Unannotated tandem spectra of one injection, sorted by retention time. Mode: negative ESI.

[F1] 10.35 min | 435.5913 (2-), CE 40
strong (>30%): 267.2329
medium (5-30%): 78.9578 110.9839 167.0104 268.2363
weak (<5%): 66.8069 185.0212 217.6342 267.1638

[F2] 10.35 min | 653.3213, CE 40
strong (>30%): 78.9578 152.9947 218.0500 267.2326 609.3306 653.3230
medium (5-30%): 96.9686 341.0888 385.0815 421.2400 610.3370
weak (<5%): 115.9192 126.0563 315.0230 495.2039 516.0899 559.7072

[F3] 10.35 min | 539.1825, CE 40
strong (>30%): 112.9843 267.2326 335.2201
medium (5-30%): 78.9575 115.9193 130.9426 180.9716 218.0150 218.0568 218.7514 248.9608 351.3642 403.2123
weak (<5%): 99.0511 101.9727 108.9717 152.9944 155.1692

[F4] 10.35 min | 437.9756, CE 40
strong (>30%): 267.2329 268.2364 269.2393
medium (5-30%): 78.9578 110.9839 167.0106 218.7698 270.2426
weak (<5%): 80.9620 112.9883 168.0141 169.0144 185.0209 186.0242 187.0255 269.3089

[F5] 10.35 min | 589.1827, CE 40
strong (>30%): 112.9844 115.9194 130.9429 248.9600 316.9473
medium (5-30%): 78.9580 100.9324 152.9948 180.9725 217.8038 217.8436 220.9348 281.2487
weak (<5%): 91.0062 131.0213 217.8764 220.9143 220.9570 244.9906 248.9893 267.2333 307.0732 307.2260 567.3027

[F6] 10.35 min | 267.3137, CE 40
strong (>30%): 66.8066

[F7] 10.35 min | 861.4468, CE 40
strong (>30%): 267.2327 435.2511
medium (5-30%): 78.9576 110.9840 112.9844 167.0102 248.9594 268.2359 335.2204 503.2419 725.4707
weak (<5%): 99.9115 168.0414 189.9294 213.9549 255.2304 256.2364 384.9360 411.4881 424.2510 436.2550 457.2376 757.3680

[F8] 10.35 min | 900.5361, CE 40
strong (>30%): 267.2326 464.2764
medium (5-30%): 78.9576 224.8538 224.8765 327.8026 435.2509
weak (<5%): 138.8970 163.9501 214.9471 235.0104 250.2731 268.2350 569.3666 641.6005

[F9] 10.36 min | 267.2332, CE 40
strong (>30%): 267.2331
weak (<5%): 267.1501 267.1621 267.2997

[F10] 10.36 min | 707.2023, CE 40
strong (>30%): 112.9843 267.2327 435.2515 503.2379
medium (5-30%): 78.9577 110.9840 167.0105 180.9724
weak (<5%): 115.9195 131.0426 152.9947 334.8546 368.7480 517.1266 540.8573

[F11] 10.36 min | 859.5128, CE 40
strong (>30%): 255.2327 267.2329 423.2510 435.2512
medium (5-30%): 78.9578 110.9839 152.9948 167.0104 217.9420 217.9693
weak (<5%): 62.8900 104.9734 220.9104 226.2835 595.9612

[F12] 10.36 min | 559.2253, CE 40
strong (>30%): 78.9578 152.9947 255.2326 267.2323 422.2394 423.2516
medium (5-30%): 96.9684 110.9836 153.9979 167.0106 217.9052 217.9360 217.9712 218.7513 218.7717 268.2362 421.2375 491.2374
weak (<5%): 91.8785 112.9846 185.0215 217.8790 240.0435 292.0614 295.2632 469.9946

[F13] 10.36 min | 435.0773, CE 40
strong (>30%): 267.2330
medium (5-30%): 78.9578 110.9839 167.0105
weak (<5%): 185.0212 268.2361

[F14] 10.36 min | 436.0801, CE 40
strong (>30%): 267.2331 268.2363
medium (5-30%): 78.9578 110.9840 167.0104
weak (<5%): 168.0134 185.0210 218.2031 267.1646 267.3210

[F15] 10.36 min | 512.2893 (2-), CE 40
strong (>30%): 152.9947 267.2326
medium (5-30%): 78.9580 218.1785 218.2172 224.8597 253.2163 268.2365 512.2863 757.3499
weak (<5%): 91.4960 113.6270 175.0009 218.1412 227.2014 302.3200 407.2180 530.5485 847.1329

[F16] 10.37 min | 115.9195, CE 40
strong (>30%): 115.9196
medium (5-30%): 99.9245
weak (<5%): 100.9247

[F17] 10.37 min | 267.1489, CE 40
strong (>30%): 66.8066

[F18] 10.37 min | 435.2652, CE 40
strong (>30%): 267.2329
medium (5-30%): 78.9578 110.9839 167.0104
weak (<5%): 185.0213 218.7453 268.2362

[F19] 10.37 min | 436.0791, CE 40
strong (>30%): 267.2332 268.2362
medium (5-30%): 78.9578 110.9839 167.0104
weak (<5%): 185.0211 267.3029

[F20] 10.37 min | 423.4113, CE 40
strong (>30%): 255.2330
medium (5-30%): 78.9578 110.9840 167.0105 256.2363
weak (<5%): 185.0213 218.7620

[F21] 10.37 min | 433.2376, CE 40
strong (>30%): 78.9578 110.9840
medium (5-30%): 219.1174 265.2177 267.2332 433.2364
weak (<5%): 54.9112 152.9950 219.0915 246.2723 299.2129 399.3009

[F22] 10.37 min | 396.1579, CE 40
strong (>30%): 227.2012 228.2045
medium (5-30%): 78.9579 99.9244 115.9195 116.9275 267.2337 370.1822
weak (<5%): 110.9841 126.1212 167.0110 185.0207 220.2689 227.2249 228.1499 228.2741 396.1628

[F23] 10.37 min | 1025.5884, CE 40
strong (>30%): 78.9577 152.9947 267.2326 1025.5861
medium (5-30%): 218.7482 560.2975
weak (<5%): 96.9683 171.0050 218.0657 218.7694 418.7819 603.3436 612.3743 694.7103 704.0504

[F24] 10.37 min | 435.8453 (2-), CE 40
strong (>30%): 267.2329
medium (5-30%): 78.9577 110.9840 167.0105 268.2360
weak (<5%): 66.8069 185.0211 218.1532 267.3040

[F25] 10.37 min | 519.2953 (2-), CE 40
strong (>30%): 78.9578 167.0103 267.2324
medium (5-30%): 91.2795 98.3711 104.9735 110.9761 110.9840 134.0456 136.9311 149.5401 152.9945 164.9263 218.1306 218.1705 218.2088 224.8582 224.8809 268.2382 314.9873 334.9889 369.9423 387.1623 435.2530 519.2891 603.5023 771.3538
weak (<5%): 90.3112

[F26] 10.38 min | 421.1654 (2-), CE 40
strong (>30%): 253.2173
medium (5-30%): 78.9578 152.9947
weak (<5%): 63.3031 110.9840 167.0103 185.0208 253.2811 254.2206

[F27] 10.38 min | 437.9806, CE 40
strong (>30%): 267.2329 268.2363 269.2392
medium (5-30%): 78.9578 110.9839 167.0104 270.2422
weak (<5%): 80.9620 112.9882 168.0142 169.0146 185.0218 187.0249 218.7497 218.7696

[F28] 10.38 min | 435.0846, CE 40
strong (>30%): 267.2329
medium (5-30%): 78.9578 110.9840 167.0106
weak (<5%): 185.0209 219.9774 267.3008 268.2361

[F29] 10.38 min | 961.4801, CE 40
strong (>30%): 267.2327 435.2510
medium (5-30%): 78.9578 110.9840 167.0106 503.2384 893.4963
weak (<5%): 185.0213 200.1251 267.1640 267.2063 267.3170 268.2370 436.2570 625.2530 894.5045

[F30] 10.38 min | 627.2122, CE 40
strong (>30%): 255.2328 423.2528 491.2394
medium (5-30%): 60.0691 78.9577 83.0736 112.9845 132.0059 152.9947 167.0103 224.8551 267.2299 299.1577 440.4821 494.4736

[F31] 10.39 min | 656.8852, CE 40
strong (>30%): 112.9843 248.9594 316.9473
medium (5-30%): 59.0126 78.9579 100.9325 115.9192 130.9430 135.8937 140.9060 152.9951 180.9723 219.2509 219.2785 267.2324 384.9351
weak (<5%): 85.9212 139.0513 379.0992

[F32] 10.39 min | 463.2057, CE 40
strong (>30%): 267.2329
medium (5-30%): 78.9578 110.9840 227.2011
weak (<5%): 167.0107 196.0375 213.0165 268.2352 295.2642 395.2197

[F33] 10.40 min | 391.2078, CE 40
strong (>30%): 112.9844 255.2328 323.2200
medium (5-30%): 218.7522 218.7722 219.1332 219.1674
weak (<5%): 53.9530 113.1104 171.0420 255.2634 266.9866 385.9709 389.3896

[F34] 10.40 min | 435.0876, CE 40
strong (>30%): 267.2329
medium (5-30%): 78.9577 110.9839 167.0105
weak (<5%): 185.0216 268.2357

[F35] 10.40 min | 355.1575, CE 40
strong (>30%): 99.9245 116.9273 355.1579
medium (5-30%): 100.9323 115.9194
weak (<5%): 84.9373 100.9254 116.9036 117.9266 210.9980 225.2212 268.0174 273.0844 311.1681 343.1568

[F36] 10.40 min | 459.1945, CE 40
strong (>30%): 112.9843 217.8387 255.2325 323.2199
medium (5-30%): 180.9719 217.8120
weak (<5%): 132.0371 221.8145 247.1387 358.9898 391.2080

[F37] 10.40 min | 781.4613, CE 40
strong (>30%): 267.2328 435.2509
medium (5-30%): 78.9578 110.9840 167.0103 218.7496 218.7753 255.2323 503.2391 713.4759
weak (<5%): 80.9234 85.0503 95.9293 152.9955 185.0210 228.2105 268.2361 323.2221 435.1843 436.2562 504.2400 554.1871

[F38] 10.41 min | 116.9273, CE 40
strong (>30%): 116.9276
medium (5-30%): 99.9245
weak (<5%): 100.9247

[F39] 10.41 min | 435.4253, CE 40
strong (>30%): 267.2330
medium (5-30%): 78.9578 110.9839 167.0104 268.2361
weak (<5%): 185.0208 218.7432 267.3032

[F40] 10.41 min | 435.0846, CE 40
strong (>30%): 267.2328
medium (5-30%): 78.9578 110.9839 167.0105
weak (<5%): 185.0212 267.3007 268.2356

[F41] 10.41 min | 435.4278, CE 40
strong (>30%): 267.2334
medium (5-30%): 78.9578 110.9840 167.0104
weak (<5%): 185.0209 267.1629 267.2593 268.2361

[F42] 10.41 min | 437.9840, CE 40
strong (>30%): 267.2328 268.2361 269.2391
medium (5-30%): 78.9578 110.9839 167.0102 169.0153 270.2424
weak (<5%): 80.9622 111.9874 112.9884 168.0137 185.0212 187.0259 218.7492 218.7749 269.2740

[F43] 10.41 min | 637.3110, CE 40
strong (>30%): 78.9578 152.9947 267.2321
medium (5-30%): 96.9682 110.9750 421.2359 464.2787 561.3031 575.3123
weak (<5%): 130.0991 171.0063 247.7814

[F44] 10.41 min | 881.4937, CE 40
strong (>30%): 255.2327 267.2329 423.2513 435.2509
medium (5-30%): 78.9578 110.9839 167.0102 218.8307 218.8523 218.8741 881.4930
weak (<5%): 99.9405 113.0209 152.9942 157.0942 185.0212 255.2635 256.2342 268.2365 424.2478

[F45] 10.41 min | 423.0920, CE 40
strong (>30%): 255.2328
medium (5-30%): 78.9577 110.9840 167.0104
weak (<5%): 185.0208 256.2358

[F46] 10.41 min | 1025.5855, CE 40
strong (>30%): 78.9577 152.9946 267.2327 560.2994
medium (5-30%): 96.9686 1025.5803
weak (<5%): 171.0058 218.0203 233.7441 585.9819

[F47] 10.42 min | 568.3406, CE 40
strong (>30%): 218.1227 295.2637
medium (5-30%): 78.9579 110.9748 152.9945 218.0970 267.2351 295.2992 409.4332 568.3407
weak (<5%): 244.1112

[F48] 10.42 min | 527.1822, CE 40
strong (>30%): 112.9844 218.0834 255.2330 323.2198
medium (5-30%): 78.9580 180.9718 391.2072
weak (<5%): 83.0446 152.9956 188.1736 248.9608 522.6408

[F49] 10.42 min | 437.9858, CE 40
strong (>30%): 267.2327 268.2361 269.2391
medium (5-30%): 78.9578 110.9840 167.0104 169.0151 270.2422
weak (<5%): 80.9623 111.9880 112.9884 168.0139 185.0203 187.0252 218.7519 218.7776

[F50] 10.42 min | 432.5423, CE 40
strong (>30%): 78.9578 110.9839
medium (5-30%): 218.7698 267.2328 361.2149
weak (<5%): 61.9274 122.8904 257.2381

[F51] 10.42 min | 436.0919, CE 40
strong (>30%): 267.2332 268.2363
medium (5-30%): 78.9578 110.9840 167.0105
weak (<5%): 185.0208 267.3013

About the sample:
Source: Edwardsiella tarda
MS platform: Agilent 6470A
Preparation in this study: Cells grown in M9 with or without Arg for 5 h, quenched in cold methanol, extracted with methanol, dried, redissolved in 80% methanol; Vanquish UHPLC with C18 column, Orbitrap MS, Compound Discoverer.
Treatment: control (no arginine)
Time: 5 h
Material: Bacterial cells
Strain: ATCC 15947
Medium: M9 minimal medium
Data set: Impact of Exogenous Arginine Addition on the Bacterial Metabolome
